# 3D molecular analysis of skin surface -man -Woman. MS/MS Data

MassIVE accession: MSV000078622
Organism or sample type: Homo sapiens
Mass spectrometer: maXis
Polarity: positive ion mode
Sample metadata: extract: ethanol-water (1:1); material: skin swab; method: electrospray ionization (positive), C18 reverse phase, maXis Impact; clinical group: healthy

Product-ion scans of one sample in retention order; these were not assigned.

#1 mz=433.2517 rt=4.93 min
- intense: 431.2526, 431.2045, 413.2697, 406.7457, 403.0936, 391.2552, 375.2516, 373.2266, 352.7431, 289.1809, 283.1617, 244.1191, 233.1206, 211.1056, 207.0970, 180.8827, 169.0777, 140.9546

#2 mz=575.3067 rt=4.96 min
- intense: 559.3084, 557.2948, 539.3302, 448.1154, 389.1519, 388.1906, 387.2253, 387.1927, 364.2348, 320.0165, 282.1377, 229.0998, 227.1670, 197.1107, 186.1204, 155.1077, 147.1137, 125.0979

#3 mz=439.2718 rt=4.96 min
- intense: 437.2639, 437.2352, 423.3511, 394.6832, 373.1572, 368.2795, 360.0538, 351.4285, 285.1248, 284.0663, 278.1473, 265.1918, 255.1674, 209.9706, 196.9180, 177.0569, 172.8401, 167.0344

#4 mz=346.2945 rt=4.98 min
- intense: 346.2944, 228.1997, 227.2011, 141.0278, 109.1022
- moderate: 336.1825, 311.2205, 307.2555, 269.1745, 269.1473, 267.2668, 253.1086, 248.9623, 241.2328, 232.1128, 195.1015, 165.0905, 163.1072

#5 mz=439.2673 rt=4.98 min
- intense: 437.2445, 424.2403, 423.3308, 423.2816, 402.2668, 373.1996, 366.3649, 321.2995, 215.9824, 211.1200, 195.0987, 174.9106, 159.1162, 137.1319, 135.1143, 127.8673, 109.1052, 107.0879

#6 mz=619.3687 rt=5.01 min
- intense: 619.3762, 506.3442, 432.2545, 429.2518, 429.1982, 419.3033, 419.2545, 391.2199, 379.0740, 305.2914, 302.0489, 293.1438, 292.1565, 246.1631, 189.0861, 179.1045, 166.9985, 161.1359

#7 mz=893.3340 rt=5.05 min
- intense: 891.4808, 475.2094, 433.2688, 384.2994, 372.3007, 355.1125, 315.1156, 297.1164, 292.0714, 277.0831, 247.0600, 211.0157, 177.0525, 176.0443, 147.0366, 145.1004, 132.1353, 103.0532

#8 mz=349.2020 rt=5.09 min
- intense: 347.3143, 347.2105, 347.1729, 347.0733, 333.2187, 330.3007, 313.9118, 311.1746, 308.2607, 287.0993, 284.2138, 271.0997, 233.0941, 223.0376, 171.1150, 157.9859, 111.9610, 102.1218

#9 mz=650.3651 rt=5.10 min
- intense: 650.3743, 647.4224, 647.3491, 571.3243, 563.3940, 541.1802, 540.3380, 515.1767, 460.3129, 454.1215, 401.2294, 324.1235, 281.1389, 277.1822, 235.0965, 227.1249, 208.7525, 185.0927

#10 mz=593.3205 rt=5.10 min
- intense: 591.3170, 591.2683, 580.3163, 573.3224, 505.5826, 499.3285, 413.2652, 401.2135, 389.2263, 305.1415, 276.1230, 253.0989, 221.1129, 209.0546, 180.1338, 179.0750, 173.1358, 133.0839

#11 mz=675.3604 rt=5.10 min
- intense: 673.3770, 673.3618, 657.3478, 583.0185, 523.2756, 510.2470, 508.8903, 505.3454, 472.3500, 455.1781, 343.1508, 333.9601, 314.0564, 291.1841, 276.8874, 227.1279, 135.0772, 128.0676

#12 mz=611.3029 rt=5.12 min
- intense: 611.3029, 609.3557
- moderate: 608.2984, 598.1467, 574.2493, 567.6444, 565.1816, 511.2865, 458.2791, 451.2090, 341.1965, 339.1557, 333.8514, 312.9010, 291.2150, 193.0694, 179.0939, 76.0774

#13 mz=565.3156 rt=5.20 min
- intense: 563.3584
- moderate: 565.3087, 563.3127, 563.2952, 562.3906, 562.3401, 452.1523, 427.1846, 415.7007, 361.2295, 331.1879, 305.0342, 295.1442, 283.2120, 257.2094, 245.1494, 179.0699, 108.9203

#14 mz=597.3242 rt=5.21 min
- intense: 597.3227, 595.3455
- moderate: 587.0046, 584.5338, 519.6270, 487.2231, 465.2109, 453.8210, 397.0235, 379.1902, 365.8814, 340.9282, 288.1970, 283.1483, 213.0764, 176.0205, 137.0994, 103.1097

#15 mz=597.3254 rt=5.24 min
- intense: 597.3231, 595.3419, 594.3224, 579.3826, 564.3729, 471.2137, 470.3372, 469.0864, 465.7735, 446.1254, 435.2304, 313.2109, 282.1346, 241.0784, 213.0997, 191.1138, 149.1387, 128.9498

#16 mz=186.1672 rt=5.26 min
- intense: 186.1662
- moderate: 182.1536, 179.0300, 172.1006, 171.0501, 170.0599, 163.9416, 151.0819, 145.9310, 145.0980, 144.9926, 143.1247, 142.1229, 138.0424, 128.9340, 128.1087, 120.0143

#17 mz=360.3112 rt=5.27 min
- intense: 360.3084, 358.2331, 357.2313, 353.2068, 345.2994, 343.2470, 343.1844, 319.1944, 318.9709, 315.1333, 306.1438, 268.1428, 250.0878, 242.2243, 241.2171, 229.0517, 143.1081, 123.1190

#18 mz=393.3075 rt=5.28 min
- intense: 393.3082
- moderate: 363.1950, 335.3008, 149.0195
- faint: 390.7947, 379.2599, 353.2927, 314.2471, 312.1762, 287.9300, 255.1326, 235.1333, 233.1509, 207.1313, 207.0998, 178.2027, 169.1657, 126.0522

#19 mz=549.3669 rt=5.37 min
- intense: 549.3714, 547.3607, 547.2189, 546.3373, 533.9782
- moderate: 546.3731, 542.0505, 526.5042, 522.4843, 511.3360, 511.2924, 503.3260, 315.1898, 295.1917, 279.0211, 249.1257, 213.1200, 181.0862

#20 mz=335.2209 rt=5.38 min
- intense: 335.2182, 319.1841, 296.2148, 277.1725, 193.1218, 170.2104, 93.9561
- moderate: 333.3860, 333.2153, 333.1717, 318.2142, 295.1881, 295.1095, 251.9669, 247.0474, 217.1568, 177.1258, 151.1968

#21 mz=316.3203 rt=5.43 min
- intense: 316.3220, 269.2734
- moderate: 309.0336, 300.2910, 282.2848, 275.9347, 261.2432, 260.0897, 254.0307, 241.1091, 238.0934, 227.0831, 213.7507, 199.0040, 155.0953, 149.0535, 144.1096, 119.0221

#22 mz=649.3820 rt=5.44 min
- intense: 649.3790, 647.4139, 647.3661, 646.3979, 588.3648, 584.3218, 535.3354, 457.0399, 452.1076, 441.6682, 427.2624, 349.1900, 344.3326, 291.1231, 281.2426, 281.1458, 188.2359, 152.1257

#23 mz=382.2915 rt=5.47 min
- intense: 382.2947
- moderate: 369.1087, 363.2518, 360.7112, 350.7163, 345.2444, 329.2529, 324.6972, 317.1323, 308.9461, 301.0880, 282.2948, 280.1523, 195.0987, 193.1218, 140.0699, 132.1046, 117.0697

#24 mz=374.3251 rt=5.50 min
- intense: 374.3242, 256.2323, 255.2354, 149.0826, 149.0591
- moderate: 365.6908, 358.3188, 351.1375, 340.3292, 338.2983, 335.1651, 307.1922, 269.2664, 268.2599, 235.1271, 200.9993, 199.0685, 105.0343

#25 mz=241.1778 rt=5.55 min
- intense: 241.1770
- moderate: 239.1291, 222.1379, 207.1024, 179.0084, 76.0217

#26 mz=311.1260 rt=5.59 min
- intense: 311.1251, 142.9390
- moderate: 309.1630, 309.1224, 293.2147, 277.2221, 276.1992, 272.2020, 271.1359, 264.9067, 253.1402, 227.8364, 207.0969, 205.1312, 200.9402, 185.1335, 181.1503, 154.0932

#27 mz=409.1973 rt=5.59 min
- intense: 409.1992
- moderate: 407.2062, 404.8613, 389.2702, 387.1915, 383.1725, 366.0945, 364.1969, 354.8878, 310.3048, 304.1725, 298.0019, 284.1368, 190.2069, 177.0913, 145.0284, 138.9838, 122.0987

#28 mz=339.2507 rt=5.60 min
- intense: 339.2459, 337.2305, 337.1044, 317.1735, 299.1662
- moderate: 337.1526, 324.2849, 324.0735, 307.2206, 305.1173, 300.1737, 293.1981, 292.1631, 281.1670, 276.8842, 263.1315, 259.0157, 161.1257

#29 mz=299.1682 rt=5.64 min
- intense: 284.2946, 266.2831
- moderate: 297.2293, 285.2986, 282.2805, 281.2024, 281.1557, 275.2507, 267.2702, 255.1483, 254.2780, 252.2006, 240.2694, 239.2493, 151.1454, 96.8542, 95.0879, 94.9366

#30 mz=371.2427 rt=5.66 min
- intense: 369.2914, 369.2577, 360.6922, 351.1785, 341.1888, 338.2471, 327.1509, 296.1461, 289.1265, 283.2820, 269.2778, 261.1820, 255.2305, 171.0963, 151.1478, 127.0808, 104.0535, 96.9247
